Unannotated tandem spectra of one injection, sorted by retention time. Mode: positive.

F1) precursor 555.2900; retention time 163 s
# mass | Relative intensity
555.2950 | 100
507.1073 | 5
504.2974 | 6
498.7639 | 10
498.2929 | 5
432.5104 | 6
392.8796 | 5
380.1203 | 5
374.9926 | 5
353.0675 | 6
339.2676 | 6
335.4010 | 7
229.2269 | 5
170.0514 | 5

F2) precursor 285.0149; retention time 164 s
# mass | Relative intensity
285.0169 | 92
283.1590 | 6
276.1382 | 6
275.0762 | 5
268.2656 | 6
267.1762 | 5
240.0651 | 7
233.1050 | 7
189.0478 | 6
158.0090 | 5
157.0111 | 5
156.0097 | 100
108.0441 | 5
92.0499 | 16

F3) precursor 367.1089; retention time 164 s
# mass | Relative intensity
365.1373 | 100
358.2166 | 78
347.3236 | 61
342.1175 | 65
339.8550 | 38
335.1398 | 26
326.9993 | 51
321.1145 | 46
307.2665 | 78
302.8836 | 49
265.9495 | 74
222.1512 | 83
220.0695 | 52
117.0909 | 67

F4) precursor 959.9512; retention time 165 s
# mass | Relative intensity
959.9632 | 100
957.9839 | 25
956.6656 | 14
907.0770 | 10
897.4125 | 10
791.7135 | 13
778.6560 | 7
770.6297 | 13
565.8181 | 13
532.7303 | 8
519.1380 | 12
503.4747 | 15
479.0177 | 15
448.3082 | 13

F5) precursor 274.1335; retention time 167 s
# mass | Relative intensity
272.1331 | 27
265.1158 | 33
264.1427 | 28
263.1060 | 100
252.9583 | 30
242.9143 | 28
230.9306 | 33
221.9175 | 29
219.0808 | 56
193.0706 | 44
183.9781 | 27
163.0600 | 35
154.0678 | 44
123.1191 | 30

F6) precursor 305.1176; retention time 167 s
# mass | Relative intensity
303.2869 | 17
303.1100 | 24
296.1087 | 16
286.9339 | 15
282.1173 | 100
277.0962 | 44
267.1400 | 18
265.0277 | 15
259.0787 | 16
233.0724 | 56
225.0678 | 17
214.1015 | 26
211.0646 | 30
163.0225 | 16

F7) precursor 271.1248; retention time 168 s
# mass | Relative intensity
271.1276 | 100
259.0787 | 3
251.1120 | 4
251.0842 | 2
249.1134 | 26
242.1797 | 2
240.1135 | 2
234.9479 | 3
227.1015 | 7
215.8931 | 3
205.0896 | 6
200.0985 | 3
189.0423 | 5
161.0634 | 5

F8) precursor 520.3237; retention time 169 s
# mass | Relative intensity
520.3286 | 100
516.4910 | 56
507.5299 | 41
507.5009 | 76
503.3034 | 50
499.6109 | 35
477.0224 | 39
466.1422 | 43
448.7502 | 42
423.2556 | 37
321.9269 | 49
231.0910 | 34
221.1342 | 55
203.9698 | 41

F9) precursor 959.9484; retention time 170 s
# mass | Relative intensity
860.7859 | 62
808.8251 | 45
789.8818 | 36
785.0600 | 84
718.6741 | 53
706.0725 | 41
701.2156 | 41
676.6498 | 57
658.0211 | 42
642.1355 | 72
588.8204 | 37
565.6995 | 100
561.1865 | 46
498.4781 | 65

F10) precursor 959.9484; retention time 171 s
# mass | Relative intensity
956.7048 | 62
948.8958 | 52
894.8972 | 73
857.3143 | 100
842.8904 | 77
839.8184 | 82
836.6091 | 80
831.6583 | 65
802.2818 | 86
788.7552 | 88
702.0156 | 70
650.9567 | 61
599.7659 | 100
562.7635 | 61

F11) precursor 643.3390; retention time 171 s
# mass | Relative intensity
594.1707 | 52
560.7722 | 56
556.1260 | 60
497.9187 | 52
469.0554 | 76
468.9316 | 58
467.8446 | 100
430.9818 | 64
406.8128 | 62
383.8611 | 67
332.1611 | 49
293.1017 | 58
211.1324 | 60
167.0887 | 49

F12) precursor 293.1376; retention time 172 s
# mass | Relative intensity
293.1413 | 100
277.0967 | 4
272.1335 | 2
271.1294 | 11
262.1232 | 2
251.0764 | 3
249.1191 | 4
240.1107 | 3
233.0677 | 7
227.1024 | 3
218.0965 | 2
207.0543 | 2
189.0411 | 4
183.0748 | 3

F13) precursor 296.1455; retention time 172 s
# mass | Relative intensity
294.1441 | 100
286.1440 | 23
273.1215 | 17
228.8150 | 23
228.1055 | 18
207.0660 | 17
199.0774 | 18
189.0468 | 17
178.1152 | 34
175.0553 | 21
163.0595 | 18
145.0491 | 18
132.0584 | 22
89.0644 | 21

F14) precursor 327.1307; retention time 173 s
# mass | Relative intensity
321.1137 | 6
320.1200 | 5
306.0558 | 5
304.2257 | 7
304.1326 | 100
296.9105 | 6
273.1238 | 8
267.1182 | 6
251.0822 | 7
233.0643 | 13
207.0533 | 8
190.0431 | 9
189.0458 | 8
163.0289 | 5

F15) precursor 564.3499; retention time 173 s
# mass | Relative intensity
549.3430 | 8
548.3446 | 25
547.3323 | 100
442.9684 | 4
439.8168 | 4
433.4736 | 4
349.9193 | 4
283.1744 | 7
177.1094 | 9
172.1524 | 4
133.0851 | 37
90.0641 | 8
89.0581 | 10
89.0114 | 5

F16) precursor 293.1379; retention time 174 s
# mass | Relative intensity
293.1403 | 100
286.1843 | 12
275.0840 | 12
271.1264 | 30
263.0779 | 13
255.0402 | 14
254.0600 | 12
233.0644 | 14
219.0569 | 15
218.0910 | 16
199.0658 | 13
189.0415 | 18
181.0397 | 12
139.0517 | 26

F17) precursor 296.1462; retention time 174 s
# mass | Relative intensity
293.1463 | 56
292.9103 | 77
286.0616 | 63
259.1737 | 43
258.9576 | 53
251.9329 | 89
250.1570 | 58
249.0742 | 56
249.0387 | 62
218.0683 | 77
216.1129 | 27
202.1113 | 60
149.0078 | 72
112.0777 | 100

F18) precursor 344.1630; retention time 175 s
# mass | Relative intensity
344.1657 | 24
342.2269 | 9
330.8839 | 12
328.1757 | 12
327.2079 | 11
327.1573 | 10
309.0911 | 11
290.9268 | 10
254.1359 | 100
234.1477 | 12
228.0974 | 10
208.1285 | 13
193.0519 | 9
89.0585 | 14

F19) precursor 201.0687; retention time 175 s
# mass | Relative intensity
201.0716 | 100
195.9891 | 9
184.9697 | 10
184.1350 | 8
183.1701 | 6
177.9760 | 7
174.9847 | 11
159.9651 | 9
159.9467 | 11
146.0282 | 8

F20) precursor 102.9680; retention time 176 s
# mass | Relative intensity
102.9671 | 42
97.1309 | 11
97.0642 | 24
97.0480 | 8
84.9618 | 100

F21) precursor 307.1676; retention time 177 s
# mass | Relative intensity
305.1546 | 43
286.9243 | 13
283.1771 | 40
265.1638 | 18
263.1089 | 13
221.1359 | 12
177.1093 | 80
173.0781 | 11
166.0920 | 11
144.0747 | 15
133.0846 | 80
131.0254 | 12
90.0634 | 13
89.0605 | 100

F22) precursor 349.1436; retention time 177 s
# mass | Relative intensity
349.1468 | 12
331.1634 | 11
327.1437 | 8
326.1471 | 100
321.1343 | 6
316.0345 | 5
300.3518 | 5
277.0909 | 18
251.0790 | 6
233.0717 | 15
207.0511 | 12
189.0437 | 8
185.0709 | 6
89.0541 | 6

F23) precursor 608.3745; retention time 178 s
# mass | Relative intensity
593.3668 | 10
592.3622 | 43
591.3591 | 100
519.7725 | 6
327.2041 | 6
283.1717 | 9
265.1593 | 9
221.1398 | 17
179.1214 | 6
177.1102 | 25
135.0881 | 5
133.0841 | 52
131.0693 | 6
89.0591 | 16

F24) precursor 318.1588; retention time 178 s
# mass | Relative intensity
316.1612 | 100
316.1216 | 44
289.9064 | 45
289.0147 | 59
279.9727 | 38
272.9539 | 54
266.9480 | 37
253.0111 | 41
251.0707 | 50
231.0149 | 50
222.1388 | 48
219.1009 | 43
188.1013 | 55
120.0455 | 56

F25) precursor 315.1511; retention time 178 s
# mass | Relative intensity
315.1546 | 100
313.2215 | 5
293.1447 | 15
285.1599 | 6
277.1022 | 5
252.0874 | 8
240.1034 | 8
234.0747 | 7
207.0521 | 7
196.0850 | 6
177.1098 | 11
152.0668 | 5
133.0863 | 11
89.0611 | 7

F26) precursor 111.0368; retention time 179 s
# mass | Relative intensity
99.0134 | 76
88.0221 | 74
79.0175 | 100

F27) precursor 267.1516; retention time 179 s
# mass | Relative intensity
250.1380 | 49
248.9400 | 100
248.9029 | 45
248.0929 | 45
224.0085 | 36
185.1199 | 52
184.0932 | 36
178.9170 | 9
132.1014 | 37

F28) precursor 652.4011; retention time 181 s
# mass | Relative intensity
652.4106 | 100
637.3939 | 2
636.3851 | 10
635.3836 | 30
547.3277 | 1
397.2401 | 2
371.2256 | 1
309.1918 | 1
221.1354 | 2
177.1097 | 5
175.0954 | 2
134.0890 | 1
133.0847 | 16
89.0605 | 3

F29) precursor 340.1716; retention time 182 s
# mass | Relative intensity
340.1761 | 100
338.1718 | 4
337.6786 | 2
333.9527 | 2
330.3807 | 2
329.1896 | 2
315.0536 | 2
310.0523 | 2
268.8780 | 2
249.2120 | 2
235.0884 | 2
233.1337 | 2
177.0067 | 2
164.9970 | 2

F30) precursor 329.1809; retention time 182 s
# mass | Relative intensity
310.9133 | 30
308.8991 | 25
294.8816 | 26
284.1770 | 35
283.1729 | 40
238.0972 | 37
221.1401 | 26
211.0755 | 29
178.1124 | 24
177.1277 | 31
177.1049 | 42
160.1056 | 23
133.0845 | 100
89.0578 | 77

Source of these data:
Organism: Homo sapiens
Instrument: maXis
Study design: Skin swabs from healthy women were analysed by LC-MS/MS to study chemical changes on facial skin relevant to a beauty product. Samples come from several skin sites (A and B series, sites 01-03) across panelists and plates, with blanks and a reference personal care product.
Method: C18 reverse phase, ESI positive, maXis
Material: facial skin swab
Clinical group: healthy
Extract: ethanol-water 1:1
Dataset: Shiseido skin samples
MassIVE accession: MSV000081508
